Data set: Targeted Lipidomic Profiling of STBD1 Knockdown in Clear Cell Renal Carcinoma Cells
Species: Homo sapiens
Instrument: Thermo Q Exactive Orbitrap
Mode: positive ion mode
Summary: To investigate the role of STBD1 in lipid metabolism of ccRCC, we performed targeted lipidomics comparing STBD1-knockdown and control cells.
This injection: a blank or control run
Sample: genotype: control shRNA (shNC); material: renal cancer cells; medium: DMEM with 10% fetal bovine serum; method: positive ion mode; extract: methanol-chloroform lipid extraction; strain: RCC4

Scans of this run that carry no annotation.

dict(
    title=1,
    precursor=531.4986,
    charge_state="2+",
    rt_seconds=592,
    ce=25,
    data=[(923.857, 17), (922.853, 43), (918.675, 2), (827.967, 3), (784.714, 5), (783.719, 27), (531.498, 52), (461.929, 3), (174.964, 2), (141.147, 3), (140.144, 100), (119.086, 3), (102.539, 3), (97.482, 10)]
)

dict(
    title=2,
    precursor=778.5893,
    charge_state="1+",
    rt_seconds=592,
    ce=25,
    data=[(637.552, 3), (116.144, 100), (85.102, 3)]
)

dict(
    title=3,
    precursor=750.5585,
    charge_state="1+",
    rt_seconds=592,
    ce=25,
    data=[(88.113, 100)]
)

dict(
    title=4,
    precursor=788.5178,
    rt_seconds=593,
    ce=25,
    data=[(788.514, 45), (506.262, 5), (441.238, 5), (327.227, 3), (186.078, 9), (185.990, 2), (185.077, 25), (184.073, 100), (167.980, 6), (125.000, 2), (86.097, 5)]
)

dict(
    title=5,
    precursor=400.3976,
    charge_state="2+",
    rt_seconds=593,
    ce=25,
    data=[(522.598, 4), (400.398, 100), (343.670, 1), (278.198, 3), (274.258, 1), (191.858, 1), (178.795, 1), (148.314, 1), (128.071, 1), (113.160, 1), (110.967, 1), (97.482, 6), (87.371, 1), (85.077, 2)]
)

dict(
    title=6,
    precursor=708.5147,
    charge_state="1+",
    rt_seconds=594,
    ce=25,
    data=[(663.454, 61), (607.392, 91), (552.330, 2), (551.329, 100), (495.266, 80), (439.204, 9)]
)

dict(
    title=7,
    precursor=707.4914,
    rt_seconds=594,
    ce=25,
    data=[(707.488, 11), (663.451, 40), (608.392, 13), (607.393, 69), (552.332, 20), (551.328, 70), (521.921, 8), (496.268, 16), (495.267, 61), (439.202, 8), (269.790, 7), (245.082, 7), (185.076, 11), (184.073, 100)]
)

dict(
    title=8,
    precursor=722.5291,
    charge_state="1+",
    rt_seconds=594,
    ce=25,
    data=[(663.454, 61), (607.392, 90), (607.293, 3), (551.329, 100), (495.266, 81), (495.194, 2), (439.202, 11), (184.073, 4)]
)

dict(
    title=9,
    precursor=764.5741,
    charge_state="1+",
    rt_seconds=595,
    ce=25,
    data=[(102.128, 100)]
)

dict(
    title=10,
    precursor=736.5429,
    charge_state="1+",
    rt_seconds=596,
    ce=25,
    data=[(664.280, 7), (663.451, 11), (607.388, 24), (551.332, 33), (526.719, 7), (495.263, 21), (186.077, 12), (185.077, 30), (184.074, 100), (96.108, 5)]
)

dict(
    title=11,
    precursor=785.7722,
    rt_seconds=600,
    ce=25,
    data=[(785.771, 100), (522.599, 9), (221.140, 17), (184.073, 100), (123.092, 18), (86.097, 4)]
)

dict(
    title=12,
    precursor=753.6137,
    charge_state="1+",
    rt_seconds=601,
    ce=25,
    data=[(753.618, 3), (184.074, 100), (86.097, 4)]
)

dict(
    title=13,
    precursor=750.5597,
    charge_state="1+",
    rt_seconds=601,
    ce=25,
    data=[(185.077, 3), (184.073, 12), (88.113, 100)]
)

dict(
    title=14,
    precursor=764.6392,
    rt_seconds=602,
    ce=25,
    data=[(764.640, 11), (500.394, 5), (102.128, 100)]
)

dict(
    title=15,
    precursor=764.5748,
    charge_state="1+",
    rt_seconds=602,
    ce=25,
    data=[(500.395, 5), (102.128, 100)]
)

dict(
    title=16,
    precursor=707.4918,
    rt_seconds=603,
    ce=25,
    data=[(707.491, 14), (551.327, 12), (438.386, 12), (201.932, 9), (185.078, 14), (184.074, 100), (146.981, 35)]
)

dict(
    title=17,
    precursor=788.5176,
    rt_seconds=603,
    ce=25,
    data=[(788.514, 49), (506.263, 3), (504.246, 3), (439.223, 2), (186.078, 9), (185.990, 4), (185.077, 22), (184.073, 100), (167.980, 5), (86.097, 4)]
)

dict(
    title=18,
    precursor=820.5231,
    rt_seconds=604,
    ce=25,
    data=[(820.521, 55), (777.479, 3), (185.990, 3), (184.073, 100), (167.980, 9), (86.097, 5)]
)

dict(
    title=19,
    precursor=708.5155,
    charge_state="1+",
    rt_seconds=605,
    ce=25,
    data=[(663.454, 48), (607.392, 87), (551.329, 99), (495.266, 100), (453.884, 6), (439.205, 7), (335.337, 6), (277.930, 5), (211.175, 5), (184.073, 11), (146.981, 10), (92.119, 5), (84.111, 5)]
)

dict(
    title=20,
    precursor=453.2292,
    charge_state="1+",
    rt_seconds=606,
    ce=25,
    data=[(230.658, 5), (158.003, 4), (106.766, 4), (103.271, 4), (102.128, 100), (97.486, 11), (97.479, 8), (86.214, 4)]
)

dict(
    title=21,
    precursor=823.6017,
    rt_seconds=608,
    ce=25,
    data=[(764.528, 7), (640.536, 12), (618.552, 4), (185.077, 11), (184.073, 100), (146.982, 20), (125.000, 3), (86.097, 10)]
)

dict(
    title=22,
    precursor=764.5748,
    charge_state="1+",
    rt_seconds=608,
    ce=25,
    data=[(102.128, 100)]
)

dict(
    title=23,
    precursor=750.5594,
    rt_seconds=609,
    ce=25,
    data=[(184.074, 7), (88.113, 100)]
)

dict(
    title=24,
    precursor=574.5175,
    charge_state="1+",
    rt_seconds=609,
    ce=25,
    data=[(574.518, 100), (562.227, 1), (440.410, 1), (433.146, 1), (409.663, 1), (336.825, 1), (246.057, 1), (107.055, 1), (105.848, 1), (81.087, 1)]
)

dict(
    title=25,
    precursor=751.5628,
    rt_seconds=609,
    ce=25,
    data=[(184.073, 3), (89.116, 11), (88.113, 100)]
)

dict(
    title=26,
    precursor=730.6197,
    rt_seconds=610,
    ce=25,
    data=[(580.671, 11), (580.581, 11), (568.564, 21), (550.556, 100), (550.471, 7), (532.534, 5), (302.304, 10), (284.295, 42), (266.284, 13), (195.169, 5), (184.073, 16), (151.947, 5), (109.085, 5)]
)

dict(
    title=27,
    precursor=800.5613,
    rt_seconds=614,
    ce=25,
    data=[(757.515, 4), (659.537, 2), (184.074, 100), (164.008, 3), (86.097, 4)]
)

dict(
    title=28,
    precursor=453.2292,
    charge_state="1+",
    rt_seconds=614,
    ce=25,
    data=[(334.322, 4), (195.251, 4), (102.128, 100)]
)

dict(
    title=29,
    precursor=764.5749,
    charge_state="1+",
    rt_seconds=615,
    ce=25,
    data=[(184.074, 4), (102.128, 100)]
)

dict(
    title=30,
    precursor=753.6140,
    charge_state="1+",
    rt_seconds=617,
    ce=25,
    data=[(184.074, 100), (86.097, 4)]
)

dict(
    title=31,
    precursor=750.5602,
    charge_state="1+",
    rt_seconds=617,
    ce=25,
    data=[(186.078, 6), (185.077, 6), (184.073, 15), (88.113, 100)]
)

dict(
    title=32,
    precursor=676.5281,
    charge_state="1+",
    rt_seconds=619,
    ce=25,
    data=[(580.685, 13), (580.601, 9), (529.101, 5), (364.261, 18), (313.274, 100), (286.204, 5), (285.242, 8), (266.283, 6), (256.012, 6), (239.235, 6), (135.851, 6), (85.102, 8)]
)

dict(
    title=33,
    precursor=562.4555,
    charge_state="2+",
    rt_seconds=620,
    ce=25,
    data=[(965.861, 9), (964.869, 27), (790.803, 10), (789.803, 37), (562.453, 10), (483.439, 14), (482.937, 33), (395.406, 10), (220.043, 8), (217.064, 26), (176.071, 8), (160.043, 100), (114.038, 8), (97.480, 8)]
)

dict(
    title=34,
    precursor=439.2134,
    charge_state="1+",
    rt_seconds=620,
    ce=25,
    data=[(318.382, 14), (103.906, 11), (102.128, 100), (88.113, 48)]
)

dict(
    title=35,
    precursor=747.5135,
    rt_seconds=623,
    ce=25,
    data=[(747.503, 3), (185.077, 14), (184.074, 100), (86.097, 4)]
)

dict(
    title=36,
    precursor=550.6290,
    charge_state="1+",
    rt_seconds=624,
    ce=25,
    data=[(550.629, 100), (495.268, 1), (137.660, 1), (97.482, 2)]
)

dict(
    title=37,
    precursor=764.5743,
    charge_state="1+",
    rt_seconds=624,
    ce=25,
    data=[(184.074, 6), (102.128, 100)]
)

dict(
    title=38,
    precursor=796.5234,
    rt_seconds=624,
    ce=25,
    data=[(796.516, 30), (737.523, 4), (613.519, 3), (184.074, 100), (167.980, 6), (146.982, 6), (125.000, 2), (86.097, 7)]
)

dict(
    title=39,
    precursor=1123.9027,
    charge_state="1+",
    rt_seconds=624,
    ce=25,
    data=[(1123.903, 100), (1079.911, 29), (1045.924, 64), (944.838, 6), (815.780, 21), (789.797, 12), (715.714, 17), (580.646, 9), (580.568, 6), (565.636, 9), (225.171, 20), (223.155, 7), (124.878, 6), (123.092, 9)]
)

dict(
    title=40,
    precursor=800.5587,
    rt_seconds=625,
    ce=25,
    data=[(800.550, 10), (757.515, 12), (659.538, 5), (489.237, 2), (307.299, 2), (184.074, 100), (164.008, 12), (120.967, 10), (86.097, 4)]
)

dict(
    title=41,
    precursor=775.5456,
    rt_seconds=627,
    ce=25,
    data=[(732.504, 16), (716.520, 7), (634.522, 10), (592.529, 12), (570.545, 5), (307.300, 2), (186.078, 3), (185.077, 16), (184.073, 100), (164.008, 14), (146.982, 22), (120.966, 7), (86.097, 10)]
)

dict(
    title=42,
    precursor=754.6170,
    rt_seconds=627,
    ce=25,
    data=[(613.548, 4), (580.595, 3), (393.296, 4), (363.281, 5), (362.277, 8), (361.273, 5), (185.077, 14), (184.073, 100), (164.008, 3), (146.982, 4), (120.966, 3), (91.055, 3), (86.097, 6), (81.071, 3)]
)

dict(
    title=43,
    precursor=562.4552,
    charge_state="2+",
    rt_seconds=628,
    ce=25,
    data=[(965.859, 13), (964.859, 22), (790.807, 10), (789.804, 32), (562.454, 24), (483.439, 21), (482.937, 39), (423.916, 9), (225.171, 9), (217.065, 27), (160.043, 100), (97.486, 18), (97.479, 10), (88.112, 8)]
)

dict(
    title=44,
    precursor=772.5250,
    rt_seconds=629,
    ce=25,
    data=[(772.517, 5), (184.073, 100), (86.097, 4)]
)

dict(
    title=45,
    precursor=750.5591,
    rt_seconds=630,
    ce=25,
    data=[(707.498, 16), (609.520, 3), (587.539, 4), (441.237, 5), (305.282, 4), (186.078, 2), (185.078, 3), (184.073, 7), (164.008, 23), (135.118, 2), (121.102, 2), (120.966, 10), (95.086, 3), (88.113, 100)]
)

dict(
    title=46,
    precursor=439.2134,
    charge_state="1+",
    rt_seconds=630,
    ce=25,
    data=[(404.974, 6), (332.617, 7), (210.316, 7), (190.370, 8), (181.262, 6), (164.339, 7), (105.672, 6), (102.128, 100), (97.482, 11), (88.113, 40)]
)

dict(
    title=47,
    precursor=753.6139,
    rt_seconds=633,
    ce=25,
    data=[(753.615, 4), (362.278, 3), (361.276, 4), (184.074, 100), (86.097, 4)]
)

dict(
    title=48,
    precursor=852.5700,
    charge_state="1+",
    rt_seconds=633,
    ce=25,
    data=[(794.596, 4), (784.583, 100), (735.518, 3), (725.509, 49), (601.517, 44), (594.343, 2), (579.534, 19), (341.370, 2), (184.073, 13), (184.060, 2), (162.956, 4), (146.982, 64), (91.950, 2), (86.097, 22)]
)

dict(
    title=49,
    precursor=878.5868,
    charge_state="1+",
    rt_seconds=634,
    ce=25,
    data=[(810.598, 100), (810.454, 5), (751.524, 49), (748.511, 4), (627.533, 63), (605.550, 19), (580.621, 6), (580.542, 4), (466.196, 4), (276.207, 3), (146.982, 93), (90.066, 5), (86.097, 33), (81.070, 4)]
)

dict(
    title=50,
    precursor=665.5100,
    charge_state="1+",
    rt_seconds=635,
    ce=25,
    data=[(630.872, 29), (553.337, 42), (552.333, 49), (497.274, 100), (496.272, 80), (230.962, 26), (220.005, 24), (201.010, 24), (177.104, 22)]
)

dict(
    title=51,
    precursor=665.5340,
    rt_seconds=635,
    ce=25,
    data=[(665.527, 100), (609.400, 2), (565.824, 1), (553.337, 4), (497.274, 4), (496.268, 3), (306.009, 1), (224.088, 1)]
)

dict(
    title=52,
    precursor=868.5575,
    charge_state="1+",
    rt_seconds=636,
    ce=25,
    data=[(810.598, 100), (810.457, 4), (800.542, 4), (766.332, 4), (752.464, 3), (751.524, 45), (627.533, 51), (605.555, 15), (430.383, 3), (367.327, 3), (146.982, 63), (90.067, 6), (86.097, 24), (80.940, 3)]
)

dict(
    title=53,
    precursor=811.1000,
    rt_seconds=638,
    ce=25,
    data=[(752.528, 24), (751.525, 13), (628.536, 35), (627.533, 26), (606.554, 14), (605.550, 11), (184.073, 24), (147.985, 3), (146.982, 100), (95.086, 4), (87.100, 2), (86.097, 31), (83.086, 2), (81.071, 3)]
)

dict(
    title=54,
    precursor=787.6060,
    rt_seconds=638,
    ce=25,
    data=[(185.077, 5), (184.073, 100), (86.097, 3)]
)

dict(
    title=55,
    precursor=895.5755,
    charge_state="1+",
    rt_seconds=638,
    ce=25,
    data=[(837.619, 13), (827.567, 6), (810.599, 100), (810.454, 5), (778.545, 4), (751.526, 45), (627.533, 49), (605.553, 16), (580.628, 4), (580.549, 6), (467.253, 4), (146.982, 86), (90.067, 7), (86.097, 28)]
)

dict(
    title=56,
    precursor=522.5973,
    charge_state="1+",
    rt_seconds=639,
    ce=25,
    data=[(522.761, 1), (522.598, 100), (522.467, 1), (522.435, 1)]
)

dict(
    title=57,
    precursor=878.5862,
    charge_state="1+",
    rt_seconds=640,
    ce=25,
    data=[(810.599, 100), (751.525, 51), (627.533, 63), (605.551, 24), (467.256, 3), (146.982, 83), (90.067, 6), (86.097, 27)]
)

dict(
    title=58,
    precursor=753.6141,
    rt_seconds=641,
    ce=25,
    data=[(184.073, 100), (86.097, 4)]
)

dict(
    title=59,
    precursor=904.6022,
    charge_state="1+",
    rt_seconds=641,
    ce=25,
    data=[(836.614, 100), (784.582, 4), (777.540, 52), (768.582, 4), (715.682, 3), (686.800, 3), (653.547, 59), (631.569, 13), (538.741, 3), (467.254, 4), (146.982, 82), (95.086, 3), (92.957, 7), (86.097, 28)]
)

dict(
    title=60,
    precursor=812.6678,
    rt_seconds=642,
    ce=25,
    data=[(753.532, 38), (752.532, 6), (629.539, 45), (628.535, 12), (607.557, 19), (606.551, 5), (207.998, 4), (185.077, 9), (184.074, 100), (148.986, 7), (147.985, 8), (146.982, 91), (87.100, 7), (86.097, 33)]
)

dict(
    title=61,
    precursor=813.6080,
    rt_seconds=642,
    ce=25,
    data=[(813.610, 20), (754.535, 17), (630.545, 21), (629.538, 8), (628.534, 5), (608.558, 7), (207.998, 5), (186.079, 5), (185.077, 16), (184.074, 100), (148.986, 11), (146.982, 37), (87.100, 4), (86.097, 16)]
)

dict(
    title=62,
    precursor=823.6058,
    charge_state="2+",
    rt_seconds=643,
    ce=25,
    data=[(836.612, 5), (810.590, 4), (777.558, 2), (751.523, 3), (711.774, 2), (682.586, 17), (653.548, 5), (627.531, 3), (185.077, 14), (184.074, 100), (146.982, 14), (97.482, 11), (86.097, 9)]
)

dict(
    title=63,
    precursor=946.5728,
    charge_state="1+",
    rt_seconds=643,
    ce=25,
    data=[(811.582, 4), (810.599, 100), (751.528, 44), (627.532, 55), (605.544, 10), (311.816, 3), (146.982, 66), (90.066, 6), (86.097, 25)]
)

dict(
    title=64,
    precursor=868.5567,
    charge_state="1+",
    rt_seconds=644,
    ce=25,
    data=[(868.556, 4), (810.599, 100), (751.524, 55), (628.706, 2), (627.533, 58), (605.550, 22), (556.233, 2), (207.997, 3), (146.982, 67), (90.067, 6), (86.097, 24)]
)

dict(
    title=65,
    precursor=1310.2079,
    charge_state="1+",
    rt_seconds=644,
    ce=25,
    data=[(1206.056, 2), (811.597, 2), (810.592, 4), (788.617, 15), (518.525, 2), (184.073, 100), (146.982, 6), (86.097, 5)]
)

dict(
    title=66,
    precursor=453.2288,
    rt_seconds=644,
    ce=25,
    data=[(420.456, 5), (178.298, 4), (112.480, 4), (102.128, 100), (97.482, 10)]
)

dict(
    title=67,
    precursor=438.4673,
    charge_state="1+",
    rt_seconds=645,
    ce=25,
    data=[(438.468, 100), (239.150, 7), (200.237, 3), (177.111, 3), (133.086, 8), (102.129, 4), (89.060, 8)]
)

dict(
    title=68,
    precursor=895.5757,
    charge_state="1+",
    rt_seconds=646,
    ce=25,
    data=[(837.609, 14), (810.596, 100), (778.540, 6), (751.525, 45), (654.550, 8), (627.532, 51), (605.551, 23), (190.089, 4), (164.856, 5), (146.982, 82), (138.142, 5), (123.127, 5), (90.066, 5), (86.097, 29)]
)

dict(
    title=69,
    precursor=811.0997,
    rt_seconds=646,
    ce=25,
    data=[(752.528, 24), (751.524, 13), (628.536, 36), (627.533, 25), (606.554, 14), (605.551, 10), (467.256, 3), (184.073, 24), (147.985, 3), (146.982, 100), (97.102, 2), (95.086, 3), (86.097, 34), (81.070, 3)]
)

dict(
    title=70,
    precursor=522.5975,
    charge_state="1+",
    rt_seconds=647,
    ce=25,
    data=[(522.598, 100), (130.652, 1)]
)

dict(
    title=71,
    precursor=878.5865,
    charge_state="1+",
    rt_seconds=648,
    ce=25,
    data=[(810.599, 100), (751.525, 48), (627.637, 3), (627.533, 53), (605.551, 17), (467.255, 3), (146.982, 64), (90.067, 5), (86.097, 22)]
)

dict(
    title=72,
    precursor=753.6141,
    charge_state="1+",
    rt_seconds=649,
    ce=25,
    data=[(753.611, 4), (184.073, 100), (86.097, 4)]
)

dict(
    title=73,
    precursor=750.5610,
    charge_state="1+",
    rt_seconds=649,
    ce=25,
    data=[(707.498, 5), (287.884, 2), (264.112, 2), (242.144, 2), (184.073, 3), (164.009, 3), (120.967, 3), (88.113, 100), (81.024, 2)]
)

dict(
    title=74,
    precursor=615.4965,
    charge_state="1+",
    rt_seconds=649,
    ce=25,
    data=[(615.491, 100), (580.619, 14), (580.536, 11), (395.404, 6), (291.908, 6), (133.086, 8)]
)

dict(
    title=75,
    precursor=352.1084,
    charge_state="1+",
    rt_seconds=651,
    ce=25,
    data=[(305.303, 6), (224.238, 7), (204.990, 6), (170.105, 6), (102.128, 100), (93.107, 7), (80.876, 8)]
)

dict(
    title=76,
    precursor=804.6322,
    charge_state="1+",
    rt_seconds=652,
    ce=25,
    data=[(804.633, 100), (672.409, 1), (413.307, 1), (184.074, 1), (111.871, 1)]
)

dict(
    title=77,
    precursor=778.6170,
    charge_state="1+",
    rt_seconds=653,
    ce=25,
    data=[(778.617, 100), (598.553, 1), (387.292, 1), (184.073, 1)]
)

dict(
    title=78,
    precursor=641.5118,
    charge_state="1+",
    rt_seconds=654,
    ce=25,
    data=[(641.505, 100), (584.360, 6), (580.613, 13), (580.526, 11), (513.691, 5), (393.441, 4), (372.212, 5), (134.142, 6)]
)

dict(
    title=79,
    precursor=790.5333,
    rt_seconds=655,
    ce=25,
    data=[(790.531, 96), (747.492, 3), (605.551, 3), (508.276, 3), (506.262, 8), (443.253, 3), (441.238, 8), (329.243, 4), (186.078, 9), (185.991, 5), (185.077, 24), (184.073, 100), (167.980, 12), (86.097, 4)]
)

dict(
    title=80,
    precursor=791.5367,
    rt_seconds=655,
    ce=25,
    data=[(791.536, 100), (748.499, 3), (606.554, 2), (507.264, 6), (506.263, 4), (442.242, 4), (441.240, 4), (186.078, 8), (185.991, 4), (185.077, 12), (184.073, 35), (167.980, 10), (87.949, 6), (86.097, 2)]
)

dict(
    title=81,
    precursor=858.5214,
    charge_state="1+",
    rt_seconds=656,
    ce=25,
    data=[(790.533, 100), (508.278, 2), (506.263, 4), (441.238, 3), (185.991, 2), (167.980, 5)]
)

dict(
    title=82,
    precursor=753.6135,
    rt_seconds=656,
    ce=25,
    data=[(753.611, 3), (184.073, 100), (86.097, 4)]
)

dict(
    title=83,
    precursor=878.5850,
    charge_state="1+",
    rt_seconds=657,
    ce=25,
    data=[(810.599, 100), (751.527, 51), (695.538, 5), (653.945, 5), (627.532, 54), (605.548, 19), (551.730, 4), (441.235, 4), (230.289, 6), (203.813, 4), (184.074, 9), (146.982, 58), (90.066, 5), (86.097, 27)]
)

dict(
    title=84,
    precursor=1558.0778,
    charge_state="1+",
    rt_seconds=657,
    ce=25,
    data=[(1558.079, 28), (811.595, 3), (790.533, 100), (508.278, 2), (506.257, 6), (443.254, 2), (441.238, 4), (329.242, 2), (185.991, 4), (167.980, 8), (146.982, 3), (97.488, 3), (97.481, 10), (87.837, 5)]
)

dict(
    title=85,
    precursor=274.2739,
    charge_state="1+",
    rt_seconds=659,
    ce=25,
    data=[(274.274, 100), (265.835, 2), (256.264, 2)]
)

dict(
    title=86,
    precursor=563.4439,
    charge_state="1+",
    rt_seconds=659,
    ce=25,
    data=[(563.444, 87), (536.851, 5), (195.099, 100)]
)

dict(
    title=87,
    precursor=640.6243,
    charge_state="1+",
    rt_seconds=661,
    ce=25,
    data=[(640.625, 100), (578.585, 3), (384.383, 6), (374.365, 1), (356.352, 24), (356.307, 1), (311.294, 20), (283.263, 7), (200.081, 1), (160.158, 1), (116.919, 1)]
)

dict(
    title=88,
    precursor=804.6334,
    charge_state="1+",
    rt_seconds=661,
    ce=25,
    data=[(804.633, 100), (516.183, 1), (411.704, 1), (376.045, 1), (294.266, 1), (184.074, 4), (183.004, 1), (80.991, 1)]
)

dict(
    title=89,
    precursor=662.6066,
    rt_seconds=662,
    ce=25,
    data=[(662.603, 100), (607.388, 4), (580.531, 12), (522.594, 9), (495.263, 4), (384.383, 9), (356.351, 37), (339.047, 3)]
)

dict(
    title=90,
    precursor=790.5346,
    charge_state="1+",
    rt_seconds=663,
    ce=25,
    data=[(790.531, 81), (747.492, 4), (605.552, 6), (506.262, 6), (441.239, 8), (329.244, 4), (264.268, 7), (262.254, 6), (186.078, 9), (185.990, 4), (185.077, 24), (184.073, 100), (167.980, 10), (86.097, 6)]
)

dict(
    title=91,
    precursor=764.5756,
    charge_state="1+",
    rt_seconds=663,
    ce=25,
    data=[(262.253, 12), (186.077, 2), (185.077, 4), (184.073, 14), (102.128, 100)]
)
